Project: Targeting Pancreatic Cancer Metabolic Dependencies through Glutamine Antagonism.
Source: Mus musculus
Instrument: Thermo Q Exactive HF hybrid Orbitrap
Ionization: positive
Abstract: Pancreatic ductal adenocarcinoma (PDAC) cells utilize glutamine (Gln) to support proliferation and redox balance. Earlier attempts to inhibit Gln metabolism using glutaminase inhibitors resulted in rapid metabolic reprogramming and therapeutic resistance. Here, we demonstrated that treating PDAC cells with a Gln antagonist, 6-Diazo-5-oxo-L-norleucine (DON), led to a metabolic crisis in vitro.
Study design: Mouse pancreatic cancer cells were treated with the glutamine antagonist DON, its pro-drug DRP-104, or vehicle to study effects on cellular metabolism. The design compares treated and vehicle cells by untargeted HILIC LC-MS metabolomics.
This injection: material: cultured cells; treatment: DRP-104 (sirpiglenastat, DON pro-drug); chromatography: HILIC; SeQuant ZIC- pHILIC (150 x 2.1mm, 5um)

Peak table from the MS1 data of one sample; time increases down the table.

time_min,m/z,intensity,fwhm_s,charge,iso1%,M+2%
10.98,137.0456,9.8e4,30,-,-,-
10.98,77.9924,8.6e4,15,-,-,-
10.98,77.9796,8.2e4,15,-,-,-
10.98,97.0764,6.7e4,8,-,-,-
10.98,104.6356,4.8e4,19,-,-,-
10.98,104.9298,4.3e4,26,-,-,-
11.01,84.0450,2.2e5,14,-,-,-
11.01,221.0183,2.1e5,10,-,-,-
11.01,87.0794,2.0e5,9,-,-,-
11.01,77.9721,1.9e5,10,-,-,-
11.01,72.0561,1.9e5,10,-,-,-
11.01,100.0559,1.6e5,20,-,-,-
11.01,121.8821,1.4e5,15,-,-,-
11.01,77.9875,1.3e5,14,-,-,-
11.01,121.8620,1.2e5,16,-,-,-
11.01,165.1262,1.2e5,24,-,-,-
11.01,77.9605,1.2e5,22,-,-,-
11.01,78.0031,1.1e5,19,-,-,-
11.01,127.0501,1.1e5,27,-,-,-
11.01,78.0119,9.1e4,20,-,-,-
11.01,762.5898,8.8e4,8,-,-,-
11.01,87.0558,7.9e4,15,-,-,-
11.03,132.4360,2.0e5,19,-,-,-
11.03,77.9811,1.7e5,16,-,-,-
11.03,121.8837,1.7e5,17,-,-,-
11.03,167.0921,1.3e5,14,-,-,-
11.03,157.0737,1.3e5,14,-,-,-
11.03,78.0009,1.3e5,16,-,-,-
11.03,88.0604,1.2e5,10,-,-,-
11.03,121.8012,1.0e5,18,-,-,-
11.03,209.0517,6.2e4,12,-,-,-
11.06,382.0779,9.5e4,5,-,-,-
11.06,721.5911,7.5e4,9,-,-,-
11.08,370.0510,1.5e5,13,-,-,-
11.08,120.0949,4.7e4,10,-,-,-
11.10,93.0452,1.7e5,23,-,-,-
11.10,102.0715,1.7e5,17,-,-,-
11.10,168.0688,1.6e5,52,-,-,-
11.10,376.1745,1.5e5,15,-,-,-
11.10,426.0460,1.4e5,8,-,-,-
11.10,157.0739,1.3e5,9,-,-,-
11.10,117.0823,1.2e5,18,-,-,-
11.10,111.0555,8.6e4,18,-,-,-
11.10,542.0668,7.9e4,8,-,-,-
11.12,165.0491,1.4e5,12,-,-,-
11.12,156.0412,8.1e4,13,-,-,-
11.12,210.0551,7.2e4,10,-,-,-
11.12,686.0962,6.8e4,13,-,-,-
11.12,90.0400,6.8e4,8,-,-,-
11.12,125.1073,5.9e4,28,-,-,-
11.12,487.6611,5.6e4,8,-,-,-
11.12,137.0460,5.5e4,25,-,-,-
11.12,118.0561,5.1e4,10,-,-,-
11.12,336.3252,3.4e4,8,-,-,-
11.14,121.8707,2.2e5,5,-,-,-
11.14,247.0503,2.2e5,12,-,-,-
11.14,77.9973,1.2e5,23,-,-,-
11.14,131.0817,5.1e4,12,-,-,-
11.14,82.0530,4.3e4,8,-,-,-
11.14,130.0628,4.2e4,5,-,-,-
11.16,77.9854,1.5e5,10,-,-,-
11.16,121.8505,1.2e5,21,-,-,-
11.16,211.4233,3.6e4,41,-,-,-
11.19,230.0956,5.4e4,16,-,-,-
11.19,233.0628,4.7e4,10,-,-,-
11.19,212.0634,3.7e4,12,-,-,-
11.21,206.0480,5.0e4,12,-,-,-
11.21,96.0642,4.1e4,48,-,-,-
11.21,212.8273,3.2e4,16,-,-,-
11.23,72.0815,1.2e5,31,-,-,-
11.23,88.0762,1.2e5,28,-,-,-
11.23,80.9485,5.1e4,17,-,-,-
11.23,748.6095,4.6e4,14,-,-,-
11.25,212.1263,3.4e4,12,-,-,-
11.27,211.9830,5.3e4,33,-,-,-
11.27,142.0862,4.8e4,27,-,-,-
11.27,212.2078,4.5e4,12,-,-,-
11.27,812.6149,3.9e4,17,-,-,-
11.27,141.9992,3.9e4,12,-,-,-
11.29,226.0791,6.3e4,12,-,-,-
11.29,198.0968,4.8e4,22,-,-,-
11.29,219.0265,4.0e4,12,-,-,-
11.29,100.1125,3.4e4,40,-,-,-
11.31,281.0293,7.3e4,13,-,-,-
11.31,76.0400,3.8e4,18,-,-,-
11.34,88.0762,1.1e5,8,-,-,-
11.34,122.0272,9.6e4,9,-,-,-
11.34,307.0257,9.5e4,12,-,-,-
11.34,391.1007,7.8e4,9,-,-,-
11.34,193.0948,7.4e4,14,-,-,-
11.34,383.1146,6.9e4,14,-,-,-
11.34,165.1273,5.2e4,17,-,-,-
11.34,133.0607,4.7e4,12,-,-,-
11.34,286.1501,4.6e4,13,-,-,-
11.34,295.0328,4.1e4,11,-,-,-
11.34,151.0614,3.6e4,36,-,-,-
11.34,306.0289,3.3e4,14,-,-,-
11.34,212.7697,3.2e4,39,-,-,-
11.36,406.1305,1.6e5,10,-,-,-
11.36,467.1356,1.4e5,11,1,19,-
11.36,351.0678,9.4e4,13,-,-,-
11.36,189.1234,9.1e4,13,-,-,-
11.36,546.1805,6.4e4,12,-,-,-
11.36,768.5863,5.7e4,21,-,-,-
11.36,385.0018,5.6e4,20,-,-,-
11.36,244.0787,5.4e4,12,-,-,-
11.36,405.1985,4.9e4,17,-,-,-
11.36,762.5957,3.7e4,13,-,-,-
11.38,330.1382,1.1e5,11,-,-,-
11.38,259.0919,6.9e4,14,-,-,-
11.38,302.0704,5.6e4,16,-,-,-
11.38,782.5647,4.7e4,26,-,-,-
11.38,295.1019,4.5e4,16,-,-,-
11.38,229.1181,3.8e4,20,-,-,-
11.38,462.1799,3.7e4,14,-,-,-
11.38,180.0868,3.6e4,12,-,-,-
11.38,816.6998,3.6e4,15,-,-,-
11.38,190.1074,3.5e4,20,-,-,-
11.38,128.9536,3.5e4,10,-,-,-
11.38,117.1024,3.2e4,40,-,-,-
11.38,153.9909,3.2e4,5,-,-,-
11.40,77.9967,8.5e4,7,-,-,-
11.40,624.3158,6.3e4,22,3,103,-
11.40,257.1488,5.8e4,47,-,-,-
11.40,810.5967,3.6e4,20,-,-,-
11.40,88.1126,3.2e4,22,-,-,-
11.42,78.0074,1.2e5,7,-,-,-
11.42,374.0355,8.4e4,14,-,-,-
11.42,77.9735,5.6e4,25,-,-,-
11.42,213.1231,5.1e4,25,-,-,-
11.45,152.0317,1.7e5,10,-,-,-
11.45,77.9849,1.2e5,6,-,-,-
11.45,92.0170,9.1e4,11,-,-,-
11.45,142.0320,4.5e4,20,-,-,-
11.45,211.9844,3.3e4,20,-,-,-
11.47,191.0401,1.1e5,12,-,-,-
11.47,160.1809,5.1e4,31,-,-,-
11.47,124.0871,4.1e4,23,-,-,-
11.47,121.8415,3.5e4,10,-,-,-
11.50,352.0537,1.7e5,12,-,-,-
11.50,78.0076,1.1e5,12,-,-,-
11.50,130.1035,8.5e4,8,-,-,-
11.50,147.1408,8.5e4,8,-,-,-
11.50,147.0947,7.4e4,8,-,-,-
11.50,130.0649,6.9e4,11,-,-,-
11.50,228.1957,6.1e4,42,-,-,-
11.50,91.0296,5.2e4,37,-,-,-
11.50,659.1370,4.8e4,8,-,-,-
11.50,130.0686,4.3e4,6,-,-,-
11.52,541.1591,1.9e5,12,1,17,-
11.52,358.1629,1.8e5,15,-,-,-
11.52,131.0469,1.8e5,12,-,-,-
11.52,233.0586,1.0e5,12,-,-,-
11.52,487.4776,9.6e4,12,-,-,-
11.52,80.0501,9.3e4,14,-,-,-
11.52,637.1548,7.7e4,10,-,-,-
11.52,185.0325,6.6e4,11,-,-,-
11.52,386.0671,6.5e4,15,-,-,-
11.52,78.0187,6.3e4,10,-,-,-
11.52,112.0396,5.9e4,19,-,-,-
11.52,615.1731,5.8e4,11,-,-,-
11.52,129.6991,5.5e4,14,-,-,-
11.52,146.6545,5.1e4,12,-,-,-
11.52,147.4995,3.8e4,16,-,-,-
11.54,121.8457,1.4e5,11,-,-,-
11.54,477.0674,9.9e4,13,-,-,-
11.54,84.0310,8.6e4,11,-,-,-
11.54,84.0593,5.2e4,8,-,-,-
11.54,130.9665,4.6e4,43,-,-,-
11.54,146.6883,4.6e4,14,-,-,-
11.54,130.3737,4.6e4,14,-,-,-
11.54,147.4658,4.5e4,15,-,-,-
11.54,624.9849,4.5e4,23,-,-,-
11.54,121.8407,4.4e4,13,-,-,-
11.54,77.9807,4.1e4,11,-,-,-
11.54,121.8855,3.6e4,20,-,-,-
11.54,243.2064,3.3e4,36,-,-,-
11.56,179.0484,2.4e5,19,-,-,-
11.56,121.8692,2.0e5,10,-,-,-
11.56,121.8917,1.6e5,14,-,-,-
11.56,77.9847,1.5e5,8,-,-,-
11.56,162.0216,7.8e4,8,-,-,-
11.56,76.0222,4.7e4,15,-,-,-
11.56,129.7273,4.6e4,15,-,-,-
11.56,130.4017,3.9e4,16,-,-,-
11.56,499.0500,3.5e4,8,-,-,-
11.59,147.1093,2.5e5,11,-,-,-
11.59,77.9960,9.4e4,5,-,-,-
11.59,361.1818,5.3e4,17,-,-,-
11.59,228.2318,3.7e4,39,-,-,-
11.59,100.0219,3.3e4,15,-,-,-
11.61,147.0454,1.5e5,5,-,-,-
11.61,225.0533,7.5e4,16,-,-,-
11.61,132.1020,5.0e4,21,-,-,-
11.61,152.0567,3.5e4,37,-,-,-
11.63,121.8703,1.5e5,8,-,-,-
11.63,164.0911,5.7e4,17,-,-,-
11.63,162.0222,4.8e4,6,-,-,-
11.63,308.1867,3.8e4,19,-,-,-
11.65,103.9558,1.3e5,33,-,-,-
